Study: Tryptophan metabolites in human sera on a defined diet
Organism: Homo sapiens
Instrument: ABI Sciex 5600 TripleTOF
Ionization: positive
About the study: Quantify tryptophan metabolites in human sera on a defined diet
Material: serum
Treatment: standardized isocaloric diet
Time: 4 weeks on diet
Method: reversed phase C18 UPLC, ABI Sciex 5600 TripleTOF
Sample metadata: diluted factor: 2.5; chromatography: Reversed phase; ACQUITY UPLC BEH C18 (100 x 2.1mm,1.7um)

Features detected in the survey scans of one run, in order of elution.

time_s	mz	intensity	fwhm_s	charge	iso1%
918	385.379	2.9e2	37	-	-
918	487.359	2.7e2	9	-	-
918	470.448	2.6e2	16	-	-
918	191.198	2.4e2	9	-	-
918	456.345	1.3e2	21	-	-
920	275.303	7.1e2	11	-	-
920	309.364	6.5e2	16	-	-
920	67.033	5.1e2	53	-	-
920	229.167	2.2e2	18	-	-
920	174.649	2.1e2	11	-	-
920	235.191	8.4e1	11	-	-
920	51.013	6.1e1	30	-	-
922	491.431	6.9e2	16	-	-
922	438.342	6.7e2	9	-	-
922	331.298	6.5e2	16	-	-
922	117.079	4.7e2	14	-	-
922	424.827	4.3e2	9	-	-
922	261.178	4.2e2	9	-	-
922	343.232	4.0e2	9	-	-
922	423.821	3.0e2	9	-	-
922	249.209	2.5e2	11	-	-
922	313.179	2.3e2	16	-	-
922	412.827	2.1e2	16	-	-
922	469.387	2.0e2	11	-	-
922	403.324	1.9e2	16	-	-
922	316.298	1.9e2	7	-	-
922	389.313	1.8e2	11	-	-
922	240.258	1.8e2	14	-	-
922	269.276	1.7e2	11	-	-
922	435.857	1.1e2	14	-	-
922	189.168	1.1e2	21	-	-
922	343.274	1.0e2	11	-	-
922	337.310	1.0e2	21	-	-
922	363.205	8.7e1	11	-	-
922	226.241	8.3e1	16	-	-
922	212.187	8.0e1	11	-	-
925	180.117	7.4e2	11	-	-
925	151.110	6.0e2	11	-	-
925	128.118	5.7e2	11	-	-
927	464.365	2.9e2	25	-	-
927	111.126	1.5e2	14	-	-
929	254.275	7.4e2	9	-	-
929	402.819	2.1e2	25	-	-
929	344.321	1.8e2	21	-	-
932	281.278	5.5e2	9	1	25
932	341.306	4.7e2	21	-	-
932	223.192	4.2e2	18	-	-
932	487.353	3.4e2	7	-	-
932	361.209	2.9e2	25	-	-
932	341.131	2.6e2	21	-	-
932	395.323	2.5e2	16	-	-
932	448.404	2.3e2	37	-	-
932	367.376	2.2e2	32	-	-
932	239.172	1.9e2	18	-	-
932	336.169	1.9e2	34	-	-
932	205.180	1.8e2	14	-	-
932	300.178	1.7e2	87	-	-
932	299.291	1.7e2	23	-	-
932	283.206	1.5e2	23	-	-
932	322.278	1.4e2	23	-	-
932	378.871	1.4e2	76	-	-
932	490.037	8.4e1	9	3	141
932	371.145	6.1e1	14	-	-
934	399.320	6.9e2	9	-	-
934	473.401	6.8e2	16	-	-
934	385.336	5.9e2	16	-	-
934	209.211	3.5e2	18	-	-
934	335.163	3.3e2	62	-	-
934	338.379	3.1e2	28	-	-
934	405.379	9.9e1	46	-	-
934	235.195	7.4e1	16	-	-
936	129.102	3.4e2	16	-	-
936	188.074	2.2e2	9	-	-
936	251.154	1.9e2	14	-	-
936	301.176	1.4e2	62	-	-
936	178.178	1.3e2	30	-	-
936	196.195	8.9e1	9	-	-
936	193.179	8.9e1	39	-	-
938	429.369	7.7e2	18	1	38
938	366.304	4.8e2	16	-	-
938	339.222	3.7e2	21	1	27
938	241.240	2.6e2	18	-	-
938	163.163	2.0e2	21	-	-
938	81.075	1.9e2	9	-	-
938	199.226	1.8e2	14	-	-
938	111.089	8.6e1	28	-	-
938	327.237	8.0e1	18	-	-
938	107.094	7.6e1	18	-	-
941	423.320	6.5e2	14	-	-
941	185.172	5.6e2	16	-	-
941	427.355	5.1e2	18	1	36
941	380.254	4.2e2	16	-	-
941	214.204	4.0e2	14	-	-
941	327.263	3.1e2	18	-	-
941	305.278	2.9e2	25	-	-
941	468.445	2.9e2	14	-	-
941	474.406	2.5e2	30	-	-
941	383.335	2.3e2	9	-	-
941	389.311	2.3e2	11	-	-
941	395.259	2.3e2	11	-	-
941	435.322	2.0e2	21	-	-
941	463.394	1.9e2	25	-	-
941	454.332	1.8e2	11	-	-
941	395.372	1.3e2	74	-	-
941	280.192	1.2e2	23	-	-
941	336.218	1.1e2	11	-	-
941	371.308	9.9e1	18	-	-
941	450.421	8.0e1	16	-	-
941	185.208	7.8e1	14	-	-
943	349.327	7.6e2	16	-	-
943	213.207	7.3e2	14	-	-
943	199.190	6.7e2	18	-	-
943	227.224	6.0e2	18	-	-
943	171.155	4.6e2	18	-	-
943	157.137	4.1e2	16	-	-
943	195.194	3.5e2	16	-	-
943	153.142	3.1e2	18	-	-
943	167.159	3.1e2	14	-	-
943	181.177	3.0e2	16	-	-
943	143.120	2.8e2	16	-	-
943	149.146	2.4e2	25	-	-
943	163.164	2.2e2	25	-	-
943	177.181	2.2e2	14	-	-
943	139.124	2.1e2	28	-	-
943	191.198	1.9e2	21	-	-
943	321.246	1.7e2	16	-	-
943	382.249	1.7e2	14	-	-
943	135.129	1.7e2	18	-	-
943	113.142	1.6e2	21	-	-
943	127.160	1.5e2	16	-	-
943	184.188	1.3e2	21	-	-
943	205.216	1.3e2	16	-	-
943	257.203	1.3e2	46	-	-
943	151.162	1.2e2	16	-	-
943	197.173	1.2e2	21	-	-
943	354.225	1.1e2	18	-	-
943	115.085	1.1e2	18	-	-
943	256.254	1.1e2	28	-	-
943	299.172	1.1e2	11	-	-
943	286.309	9.7e1	11	-	-
943	155.194	9.7e1	16	-	-
943	497.393	9.6e1	21	-	-
943	359.337	9.6e1	14	-	-
943	85.108	9.4e1	18	-	-
943	99.125	8.9e1	11	-	-
943	164.159	8.5e1	46	-	-
943	179.160	7.4e1	74	-	-
945	433.417	3.9e2	14	1	27
945	430.426	3.3e2	62	-	-
945	425.358	2.3e2	14	-	-
945	364.343	1.9e2	25	-	-
945	141.176	1.5e2	16	-	-
945	137.144	1.5e2	25	-	-
945	165.180	1.3e2	11	-	-
945	255.260	6.3e1	14	-	-
948	393.131	6.5e2	9	1	29
948	282.302	2.1e2	30	-	-
948	271.145	1.3e2	23	-	-
948	489.882	1.1e2	21	-	-
948	339.381	9.8e1	28	-	-
948	161.147	6.7e1	18	-	-
950	329.307	6.2e2	9	-	-
950	311.289	3.8e2	14	-	-
950	353.217	2.7e2	7	-	-
950	423.310	2.1e2	14	-	-
950	406.888	1.8e2	101	-	-
950	404.367	1.7e2	25	-	-
950	457.348	1.3e2	23	-	-
950	351.285	1.2e2	16	-	-
950	307.295	1.2e2	14	-	-
950	239.114	1.2e2	46	-	-
950	229.223	8.6e1	23	-	-
950	419.397	8.5e1	16	-	-
952	341.305	6.3e2	9	-	-
952	467.355	4.5e2	28	-	-
952	297.274	3.9e2	9	-	-
952	342.315	2.0e2	32	-	-
952	407.391	1.6e2	46	-	-
952	411.814	1.5e2	25	-	-
952	364.350	1.1e2	14	-	-
952	84.965	7.0e1	76	-	-
952	179.123	5.8e1	14	-	-
955	489.380	2.2e2	30	-	-
955	424.323	1.9e2	25	-	-
955	416.831	1.8e2	12	-	-
955	337.272	1.6e2	25	-	-
955	367.340	1.4e2	57	-	-
955	382.268	1.4e2	9	-	-
955	412.356	9.4e1	25	-	-
955	273.196	7.4e1	32	-	-
955	475.358	7.1e1	18	-	-
955	293.207	6.5e1	12	-	-
957	366.303	6.4e2	7	-	-
957	285.309	4.8e2	18	1	19
957	235.231	2.1e2	12	-	-
957	320.292	2.0e2	18	-	-
957	185.134	1.7e2	18	-	-
957	253.243	1.5e2	30	-	-
957	445.380	1.3e2	18	-	-
957	149.107	1.0e2	16	-	-
